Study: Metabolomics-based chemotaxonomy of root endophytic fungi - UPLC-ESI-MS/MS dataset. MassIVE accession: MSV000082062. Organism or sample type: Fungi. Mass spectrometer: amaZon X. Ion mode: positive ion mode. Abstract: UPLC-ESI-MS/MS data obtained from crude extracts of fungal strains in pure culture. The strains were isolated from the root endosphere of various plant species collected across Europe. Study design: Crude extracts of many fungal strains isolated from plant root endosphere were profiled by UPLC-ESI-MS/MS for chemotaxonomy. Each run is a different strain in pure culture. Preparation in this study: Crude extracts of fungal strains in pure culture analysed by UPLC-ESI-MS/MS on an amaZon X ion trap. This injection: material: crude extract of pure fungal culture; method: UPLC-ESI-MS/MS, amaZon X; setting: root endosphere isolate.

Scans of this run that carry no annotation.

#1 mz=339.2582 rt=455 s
Intense, >20%: [157.0768 / 155.0950 / 251.1604 / 303.1676 / 321.1703 / 209.1081 / 279.1389]
Moderate, 5-20%: [159.0744 / 195.0690 / 142.1091 / 247.0943 / 319.1423 / 158.0297 / 252.1289 / 322.1809 / 171.0683 / 183.0791 / 261.1199 / 169.1931 / 121.0484 / 304.1748 / 249.1488]

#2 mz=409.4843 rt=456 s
Intense, >20%: [391.2772 / 297.1894 / 279.1437 / 373.2208 / 215.0977 / 390.1659 / 392.2135 / 283.1187]
Moderate, 5-20%: [251.1254 / 155.0546 / 267.1126 / 293.0734 / 390.9431 / 349.2269 / 351.2438 / 201.1190 / 265.0436 / 287.1695 / 213.0572 / 266.0842 / 253.1171 / 298.2452]

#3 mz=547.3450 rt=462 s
Intense, >20%: [420.0293 / 422.0141 / 359.9839]
Moderate, 5-20%: [421.0223 / 362.0092 / 232.9586 / 530.1578 / 460.0205 / 487.1320]
Faint, <5%: [461.9873]

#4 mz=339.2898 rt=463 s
Intense, >20%: [319.1568 / 321.2617 / 157.0854 / 249.9462 / 176.9905 / 320.1437 / 149.0038 / 303.2329 / 279.0336 / 320.9323 / 251.0938 / 322.0624 / 155.0788 / 147.0378 / 123.0643 / 199.0794 / 295.9111 / 263.1660 / 211.1081]
Moderate, 5-20%: [312.2252 / 225.0977 / 129.1156]

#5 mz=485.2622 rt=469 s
Intense, >20%: [457.1614 / 458.1891]
Moderate, 5-20%: [358.1053 / 443.1864 / 429.1957 / 227.1104 / 209.0959 / 467.2296]
Faint, <5%: [439.2108]

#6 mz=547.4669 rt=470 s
Intense, >20%: [420.0417 / 422.0190 / 360.0223]
Moderate, 5-20%: [421.0240 / 362.0613 / 487.0398 / 293.0026 / 460.0193 / 361.0878 / 529.0037]
Faint, <5%: [232.9272 / 529.2361 / 520.0751]

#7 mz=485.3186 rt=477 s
Intense, >20%: [457.1655 / 458.1763]
Moderate, 5-20%: [358.0812 / 443.1829 / 467.2047 / 439.1574]
Faint, <5%: [429.2386 / 466.2487]

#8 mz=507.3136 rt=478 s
Intense, >20%: [380.1143]
Moderate, 5-20%: [381.0634 / 253.0336]
Faint, <5%: [490.0142]

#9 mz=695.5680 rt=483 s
Intense, >20%: [509.2095 / 510.2063 / 651.2037]
Moderate, 5-20%: [412.1673 / 677.1625 / 366.1758 / 652.2664 / 666.2379]
Faint, <5%: [465.2692 / 341.1542 / 323.0992 / 413.2813]

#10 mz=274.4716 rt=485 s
Intense, >20%: [256.2345 / 102.1257 / 106.0893]
Moderate, 5-20%: [257.2339 / 243.0121 / 255.0001 / 226.9685 / 230.2623 / 244.9885 / 205.0925 / 215.0617 / 161.0384 / 229.1156]
Faint, <5%: [193.0414 / 249.7405]

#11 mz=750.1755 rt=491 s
Intense, >20%: [719.9857 / 691.9849 / 720.9542 / 692.9930 / 673.9998 / 674.9805 / 646.9625 / 646.0044 / 690.9447 / 644.9866 / 663.0218 / 661.9994 / 675.9636 / 721.9603 / 689.9767 / 657.9496 / 649.9079]
Moderate, 5-20%: [632.9279 / 717.9540 / 622.9451 / 702.9891 / 703.9529]

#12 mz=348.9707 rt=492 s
Intense, >20%: [303.0273 / 275.0205 / 247.0187]
Moderate, 5-20%: [319.0250 / 331.0944 / 276.0383 / 304.0031 / 320.0517 / 279.0369 / 321.0303 / 293.0109 / 285.0634]
Faint, <5%: [304.9486 / 290.9921 / 261.0131]

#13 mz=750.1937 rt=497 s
Intense, >20%: [731.1749 / 732.0584 / 733.1939 / 730.2261 / 719.9992 / 696.1278 / 732.3040 / 691.9927 / 437.1495]
Moderate, 5-20%: [713.2068 / 674.9524 / 714.2894 / 720.9948 / 714.0836 / 694.1315 / 673.9258 / 646.9921 / 604.2083 / 712.1955 / 690.8766 / 695.1808 / 621.0383]

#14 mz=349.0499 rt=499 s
Intense, >20%: [331.1083 / 330.0897 / 329.1224 / 303.0590]
Moderate, 5-20%: [328.0811 / 319.0403 / 275.0542 / 259.0688 / 332.1046 / 320.0061 / 251.9660 / 215.9866 / 283.0821 / 284.0750 / 304.0377]
Faint, <5%: [230.0948 / 285.1167 / 200.9330]

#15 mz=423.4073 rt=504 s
Intense, >20%: [369.1150 / 351.0469 / 295.0732 / 223.1609 / 296.0298 / 216.9593 / 353.1640 / 370.0277 / 405.1357]
Moderate, 5-20%: [297.1464 / 324.8967 / 277.1015 / 252.0225 / 348.0218 / 407.1185 / 360.1155 / 154.1467 / 338.1779 / 307.1469 / 218.9279 / 284.0532 / 397.0213]

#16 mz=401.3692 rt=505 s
Intense, >20%: [201.0742 / 329.0926]
Moderate, 5-20%: [311.0885 / 383.1444 / 202.0875 / 129.0170 / 183.0645 / 255.1190]
Faint, <5%: [330.0853 / 385.2624]

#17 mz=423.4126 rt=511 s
Intense, >20%: [405.2434 / 267.1994 / 403.2894 / 404.1946 / 369.1436 / 406.2329 / 295.0243 / 351.0912 / 363.1608 / 193.0174 / 335.1433]
Moderate, 5-20%: [387.2135 / 338.1632 / 352.0742 / 409.2964 / 279.1484 / 356.1300 / 333.1628 / 370.3008 / 283.0534 / 251.0960 / 407.1560]

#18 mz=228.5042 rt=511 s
Intense, >20%: [209.0493 / 166.9875 / 172.1469 / 224.1155 / 147.0210 / 154.9942]
Moderate, 5-20%: [181.0524 / 151.0212 / 165.0613 / 187.0081 / 194.0217 / 191.1458]

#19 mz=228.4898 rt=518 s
Intense, >20%: [209.2235 / 167.0362 / 183.0404 / 191.0459 / 123.0708 / 176.9904 / 209.9912]
Moderate, 5-20%: [151.1414 / 167.9682 / 185.0531 / 185.9907 / 175.1153 / 225.7406 / 208.0216 / 211.0261 / 121.1355 / 140.0146 / 181.0217 / 193.0843 / 186.7725]

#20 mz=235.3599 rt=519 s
Intense, >20%: [159.1030 / 189.1129 / 191.1238 / 203.0547 / 175.0591 / 185.0373 / 157.0710 / 147.1071 / 176.0727 / 193.0620 / 207.0904 / 217.0737 / 131.1058]
Moderate, 5-20%: [161.0743 / 119.1162 / 133.0936 / 151.0727 / 179.1385 / 144.1095 / 139.0535 / 202.0602 / 165.0280]

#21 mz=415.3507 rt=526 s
Intense, >20%: [119.0926 / 295.0621]
Moderate, 5-20%: [133.0606 / 397.1510 / 277.0641 / 246.9916 / 120.0982 / 279.0920]
Faint, <5%: [127.0420 / 151.0901 / 117.0819 / 259.0175]

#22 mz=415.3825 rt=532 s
Intense, >20%: [119.0883 / 295.0508]
Moderate, 5-20%: [277.0661 / 133.0019 / 397.0196 / 117.0453 / 278.0634 / 120.0363 / 397.1953 / 279.0148 / 398.1895]

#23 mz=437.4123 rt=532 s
Intense, >20%: [303.0569]
Moderate, 5-20%: [407.1544 / 304.0792 / 316.1157 / 420.1228 / 421.0728 / 401.1154 / 299.0523 / 426.3382 / 380.0844 / 266.0217 / 350.9280 / 418.0924 / 385.0219]
Faint, <5%: [291.2098 / 393.0223 / 195.0845 / 216.9593 / 225.1779 / 428.6780 / 259.1151 / 283.0356]

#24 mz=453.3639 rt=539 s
Intense, >20%: [435.1642 / 434.2449 / 436.2889 / 390.1666 / 417.2135 / 437.2023 / 354.2491 / 347.2027 / 419.1648]
Moderate, 5-20%: [267.0924 / 367.0744 / 225.1035 / 385.9560 / 240.2447 / 277.1061 / 327.0925 / 280.0934 / 389.2183 / 189.1441 / 409.1940 / 297.1474 / 339.2310]

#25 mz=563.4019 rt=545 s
Intense, >20%: [519.1979 / 520.1971 / 491.0930]
Moderate, 5-20%: [492.0769 / 490.4595]
Faint, <5%: [547.1368 / 545.7117]

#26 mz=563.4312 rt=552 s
Intense, >20%: [519.2267 / 520.1935 / 491.1420]
Moderate, 5-20%: [545.2775 / 492.1432 / 465.1999 / 401.2181 / 319.1111 / 544.1151 / 426.1413 / 546.2285 / 295.1091 / 417.2329 / 547.1829 / 526.2306 / 498.1146 / 300.1091 / 543.2307 / 476.1090 / 475.0603 / 552.5084]
Faint, <5%: [554.1171]

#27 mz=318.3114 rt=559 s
Intense, >20%: [300.2581 / 282.3008 / 299.1428]
Moderate, 5-20%: [286.9470 / 197.1101 / 272.2820 / 307.0931 / 230.9329 / 270.2658 / 102.0775 / 205.0769 / 298.1713 / 235.2166 / 283.2652 / 275.0652 / 301.2096 / 142.8656 / 173.2094 / 303.0227 / 216.9256 / 246.9979 / 120.9587]

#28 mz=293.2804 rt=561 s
Intense, >20%: [259.1678 / 241.1493 / 217.1912]
Moderate, 5-20%: [175.1379 / 231.2014 / 260.1617 / 242.2117 / 221.1446 / 273.1157 / 149.1458 / 235.1317 / 121.1383 / 207.1183 / 189.1423 / 135.1333 / 161.1127 / 147.1132 / 275.1586 / 163.1472 / 218.1921 / 177.1510]
Faint, <5%: [137.1312]

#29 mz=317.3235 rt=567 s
Intense, >20%: [299.0662 / 282.2754 / 298.2227 / 300.2701 / 253.1465 / 169.9977 / 277.2455 / 184.0216]
Moderate, 5-20%: [214.1160 / 106.0844 / 159.8969 / 279.2413 / 180.0840 / 107.1136 / 245.1467 / 223.2404 / 272.1108 / 162.9602 / 153.0220 / 271.1470 / 300.3572 / 237.0203]

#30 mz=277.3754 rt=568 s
Intense, >20%: [259.2039 / 241.1308 / 207.1088 / 217.1646 / 149.1127 / 171.0487 / 231.1656 / 221.1163 / 193.1166]
Moderate, 5-20%: [179.0875 / 175.0840 / 260.1880 / 161.0992 / 123.1225 / 189.1028 / 159.0920 / 121.0916 / 147.0624 / 242.1314 / 199.0954 / 177.1616 / 153.0516]

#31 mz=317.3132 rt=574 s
Intense, >20%: [297.1733 / 298.2890 / 299.1432 / 279.1691 / 187.0997 / 282.1684 / 297.3501 / 216.8954 / 257.0695 / 217.1395]
Moderate, 5-20%: [218.0224 / 289.2426 / 197.0372 / 155.9158 / 263.1469 / 268.9593 / 280.2328 / 245.0783 / 315.1156 / 106.0147 / 219.1157 / 304.1468]

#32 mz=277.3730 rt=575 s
Intense, >20%: [257.1296 / 239.1406 / 159.1390 / 173.1220 / 147.1300 / 229.1263 / 241.1569 / 259.1743 / 258.1325 / 119.1262 / 133.1461 / 161.1189 / 145.1529]
Moderate, 5-20%: [157.0790 / 175.1132 / 149.1237 / 217.1575 / 183.1285 / 215.1649 / 105.1317 / 131.0950 / 211.0879]

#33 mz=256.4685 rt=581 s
Intense, >20%: [237.0769 / 237.2476 / 214.9282 / 219.2326 / 218.9630 / 221.0223 / 214.1158 / 176.8654 / 129.1468 / 156.1469]
Moderate, 5-20%: [213.1402 / 122.8343 / 239.1464 / 160.0516 / 238.0883 / 128.0531 / 143.1468 / 121.1461 / 139.1148 / 157.1113 / 171.0531 / 238.2416]

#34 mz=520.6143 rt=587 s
Intense, >20%: [184.0284 / 502.2868 / 503.3067]

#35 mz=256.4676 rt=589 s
Intense, >20%: [237.2873 / 213.0651 / 219.1421 / 250.7765 / 214.1368 / 236.9156 / 130.1458 / 239.9905]
Moderate, 5-20%: [238.9007 / 109.0545 / 238.1154 / 115.1470 / 251.1524 / 156.0527 / 121.1418 / 142.0833 / 145.0896 / 234.7411 / 158.1467 / 171.0531 / 137.1469 / 239.2199]

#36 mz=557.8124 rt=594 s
Intense, >20%: [521.4091 / 539.4187 / 401.3171 / 503.4303 / 522.3837 / 540.3980 / 429.3935]
Moderate, 5-20%: [409.3896 / 441.4287 / 223.0805 / 437.2859 / 215.2014 / 317.2227 / 433.2601 / 427.4102 / 447.3246 / 473.2888 / 459.3553 / 391.2694 / 423.4230 / 451.4003 / 331.2904]

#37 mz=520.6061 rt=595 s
Intense, >20%: [502.2951 / 184.0538 / 503.2931]

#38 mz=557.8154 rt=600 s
Intense, >20%: [539.4507 / 539.2341 / 540.2053 / 538.3353 / 521.3120 / 540.4834 / 339.0192 / 415.1794 / 510.3341 / 539.8403 / 416.1441 / 541.0618 / 511.2103 / 520.2155 / 547.7085 / 279.0877 / 523.2862 / 259.1884 / 513.3054 / 403.2479 / 493.9785 / 381.3915]

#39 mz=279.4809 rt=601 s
Intense, >20%: [243.1938 / 261.1797 / 219.1872]
Moderate, 5-20%: [149.1067 / 181.1398 / 177.1231 / 173.1175 / 121.0935 / 135.1184 / 163.1308 / 187.1337 / 195.1136 / 167.0570 / 165.1230 / 151.1304 / 179.0566 / 133.1198 / 153.1045 / 145.1023 / 131.1131 / 223.1224 / 147.1634]

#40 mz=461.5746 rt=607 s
Intense, >20%: [305.1100 / 255.1145 / 444.2747 / 362.2957]
Moderate, 5-20%: [443.2215 / 306.1188 / 442.1764 / 304.1436 / 320.1645 / 439.1161 / 307.0569 / 332.2546 / 445.2035 / 453.2739 / 428.3727 / 442.4544 / 425.3731 / 413.9827]
Faint, <5%: [256.1118 / 202.0144 / 417.2349 / 363.1408]

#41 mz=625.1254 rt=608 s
Intense, >20%: [419.1593 / 349.1454 / 469.1760 / 393.1447 / 420.2006 / 607.2352]
Moderate, 5-20%: [623.1886 / 423.1630 / 608.3214 / 470.1224 / 606.1790 / 299.1893 / 350.1138 / 477.1368 / 347.0682 / 605.3157 / 606.3840 / 605.0303 / 331.1007 / 313.1208 / 369.0831 / 589.3988]

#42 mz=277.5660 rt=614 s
Intense, >20%: [259.1640 / 241.1617 / 175.1333 / 161.1183 / 231.1547 / 163.0949 / 221.1124 / 149.0523 / 217.1890 / 135.0727 / 147.1252 / 121.1364 / 119.1332 / 199.1136 / 207.1040 / 107.1481 / 157.0809]
Moderate, 5-20%: [189.2163 / 159.1150 / 185.0491 / 131.0883 / 242.2147]

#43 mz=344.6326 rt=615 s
Intense, >20%: [120.1045 / 300.3359 / 102.0810 / 301.2295]
Moderate, 5-20%: [295.1786 / 199.2406 / 230.8655 / 185.0842 / 227.0843 / 240.0945 / 162.9897 / 327.0844 / 283.2410]
Faint, <5%: [241.0217 / 103.0843 / 245.0529]

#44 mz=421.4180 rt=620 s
Intense, >20%: [321.1248 / 146.9512]
Moderate, 5-20%: [203.0048 / 221.0456 / 322.1090]

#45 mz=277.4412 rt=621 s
Intense, >20%: [259.1521 / 235.1153 / 161.0774 / 241.1814 / 179.1623 / 121.1088 / 217.1211 / 149.1684 / 175.1001 / 135.1304 / 231.2159 / 147.0912 / 221.1506 / 207.0927 / 163.0604 / 105.0339 / 177.0923 / 107.1095 / 167.1420 / 173.1215 / 260.1729 / 145.1601]

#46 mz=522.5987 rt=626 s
Intense, >20%: [184.0439 / 504.3206 / 505.3456]
Moderate, 5-20%: [185.0450]

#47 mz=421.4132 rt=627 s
Intense, >20%: [321.1254 / 146.9325]
Moderate, 5-20%: [403.2221 / 322.0899 / 202.9739 / 184.1008 / 373.8084 / 221.0537 / 375.9031]
Faint, <5%: [378.1832 / 404.1124]

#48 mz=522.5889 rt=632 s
Intense, >20%: [184.0614 / 504.3405 / 505.3052]
Moderate, 5-20%: [315.1606 / 185.0093]
Faint, <5%: [506.3518]

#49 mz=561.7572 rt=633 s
Intense, >20%: [543.4677 / 525.4580 / 431.4242 / 433.3839 / 544.4812 / 445.4639 / 449.3465]
Moderate, 5-20%: [417.3463 / 413.1984 / 526.4061 / 446.3163 / 321.3046 / 405.4252 / 307.2810 / 399.3251 / 432.3553 / 419.4474 / 507.4551 / 319.2425 / 459.4700 / 287.2618 / 403.3411]

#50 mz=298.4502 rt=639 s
Intense, >20%: [180.0431 / 280.0278 / 279.2126 / 182.1384]
Moderate, 5-20%: [158.1037 / 281.0843 / 278.2098 / 277.3032 / 253.1800 / 221.1777 / 204.9908]
Faint, <5%: [183.1201 / 181.0236 / 195.0846 / 230.0845 / 284.9042 / 263.1930 / 281.2811]

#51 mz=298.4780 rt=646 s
Intense, >20%: [279.9496 / 180.0294 / 279.1910 / 280.1931]
Moderate, 5-20%: [268.2505 / 158.1716 / 182.1456 / 263.1444 / 280.9890 / 278.0984 / 198.1204 / 282.0989 / 145.0214 / 147.0844]
Faint, <5%: [234.8889 / 219.2764 / 195.1419]

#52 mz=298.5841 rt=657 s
Intense, >20%: [279.2037 / 183.1420 / 279.7469 / 280.0070 / 280.3037 / 158.0842 / 179.9749]
Moderate, 5-20%: [253.3033 / 181.0220 / 261.0817 / 180.2206 / 270.2360 / 278.1786 / 238.0531 / 278.7090 / 218.8971 / 234.0529 / 121.1468 / 243.0842 / 139.0529 / 177.2097 / 165.0224]

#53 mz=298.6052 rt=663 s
Intense, >20%: [279.9185 / 279.1982 / 280.1711 / 180.0499]
Moderate, 5-20%: [154.0841 / 262.2090 / 153.0218 / 281.1320 / 280.9663 / 183.0017]
Faint, <5%: [284.0258 / 143.1468]

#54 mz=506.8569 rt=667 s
Intense, >20%: [349.1037 / 299.1179 / 381.1354 / 421.1919]
Moderate, 5-20%: [350.1714 / 351.0863 / 300.1402 / 243.1096 / 192.9212 / 301.0506 / 382.1708]
Faint, <5%: [329.0530 / 155.0140 / 333.2421 / 422.2429]

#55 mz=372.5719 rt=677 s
Intense, >20%: [259.0231 / 328.3829 / 120.1043 / 353.1558 / 355.2014]
Moderate, 5-20%: [354.3555 / 327.1396 / 297.2578 / 259.9941 / 283.3196 / 272.1402 / 329.3684 / 268.1558 / 330.8674 / 241.9915 / 296.3632 / 363.0843 / 370.2096 / 334.1780 / 352.8976 / 246.9594 / 147.0493]

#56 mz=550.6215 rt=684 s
Intense, >20%: [236.0611]
Moderate, 5-20%: [294.0912 / 237.0072 / 237.9833]
Faint, <5%: [171.0215]

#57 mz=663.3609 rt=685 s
Intense, >20%: [643.3350 / 644.3487 / 543.3654 / 625.3209]
Moderate, 5-20%: [607.3297 / 617.3743 / 645.2874 / 551.3289 / 626.3950 / 544.3500 / 549.3373]
Faint, <5%: [552.3290 / 618.3875]

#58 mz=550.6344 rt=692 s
Intense, >20%: [236.0791 / 531.2927 / 461.2066 / 532.4168 / 393.1745 / 491.2875]
Moderate, 5-20%: [294.1087 / 237.0169 / 505.4210 / 533.1677 / 451.1503 / 502.0481 / 343.1502 / 465.1991 / 452.1387 / 503.1623 / 520.7342 / 462.3109 / 533.4932 / 239.0243 / 392.1463 / 542.1785]

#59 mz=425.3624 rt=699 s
Intense, >20%: [365.1736 / 407.2744 / 366.1704]
Moderate, 5-20%: [406.3171 / 405.2437 / 408.1914 / 389.2492 / 281.0742 / 265.2511 / 369.1192 / 406.9684 / 263.1286 / 241.0700 / 309.1676 / 319.1315]
Faint, <5%: [243.1479 / 283.1388 / 363.2537 / 267.1927 / 379.1880 / 171.1083 / 135.1476]

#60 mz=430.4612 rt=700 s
Intense, >20%: [311.2864 / 319.1954 / 315.1294 / 312.3052]
Moderate, 5-20%: [317.1783 / 411.2891 / 412.3284 / 371.1943]
Faint, <5%: [413.4255]
